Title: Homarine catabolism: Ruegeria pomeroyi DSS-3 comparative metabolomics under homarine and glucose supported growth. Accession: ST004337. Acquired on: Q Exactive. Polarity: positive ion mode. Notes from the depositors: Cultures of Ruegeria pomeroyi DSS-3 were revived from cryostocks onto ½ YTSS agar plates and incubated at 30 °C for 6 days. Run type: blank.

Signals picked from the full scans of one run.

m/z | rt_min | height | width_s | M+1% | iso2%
286.2488 | 18.92 | 3.0e4 | 196 | - | -
139.0754 | 18.92 | 1.7e4 | 57 | - | -
106.0866 | 18.96 | 4.4e4 | 30 | - | -
137.1155 | 19.05 | 1.7e4 | 85 | - | -
95.0496 | 19.11 | 5.4e4 | 11 | - | -
94.5460 | 19.15 | 2.4e4 | 34 | - | -
195.0653 | 19.15 | 1.6e4 | 41 | - | -
391.9605 | 19.20 | 3.2e4 | 133 | - | -
441.9017 | 19.26 | 2.5e4 | 50 | - | -
94.5471 | 19.27 | 1.8e4 | 22 | - | -
75.0560 | 19.31 | 1.4e5 | 28 | - | -
119.0835 | 19.42 | 1.8e4 | 30 | - | -
341.9422 | 19.45 | 1.9e4 | 93 | - | -
147.1128 | 19.50 | 2.1e4 | 32 | - | -
179.0353 | 19.58 | 1.0e5 | 5 | - | -
156.9907 | 19.58 | 6.5e4 | 8 | - | -
336.3258 | 19.58 | 3.6e4 | 8 | - | -
492.3241 | 19.58 | 3.5e4 | 5 | - | -
420.3319 | 19.58 | 3.1e4 | 7 | - | -
352.2593 | 19.58 | 2.9e4 | 35 | - | -
274.2739 | 19.58 | 2.9e4 | 22 | - | -
126.1027 | 19.58 | 2.1e4 | 6 | - | -
299.2580 | 19.58 | 2.1e4 | 6 | - | -
271.2267 | 19.58 | 2.0e4 | 9 | - | -
94.0456 | 19.59 | 1.5e5 | 103 | - | -
95.0443 | 19.62 | 3.3e4 | 7 | - | -
360.1805 | 19.69 | 1.7e4 | 24 | - | -
304.9913 | 19.73 | 2.2e4 | 108 | - | -
144.1383 | 19.94 | 1.6e4 | 74 | - | -
95.0496 | 19.99 | 5.8e4 | 59 | - | -
154.1226 | 20.08 | 2.4e4 | 30 | - | -
171.1380 | 20.15 | 1.8e4 | 150 | - | -
75.0560 | 20.16 | 1.6e5 | 88 | - | -
94.0456 | 20.23 | 1.4e5 | 64 | - | -
143.0485 | 20.23 | 7.2e4 | 219 | - | -
95.0496 | 20.27 | 6.3e4 | 14 | - | -
84.0450 | 20.31 | 1.7e4 | 43 | - | -
108.0577 | 20.35 | 1.8e4 | 92 | - | -
221.0709 | 20.46 | 1.8e4 | 57 | - | -
138.1053 | 20.48 | 2.9e4 | 11 | - | -
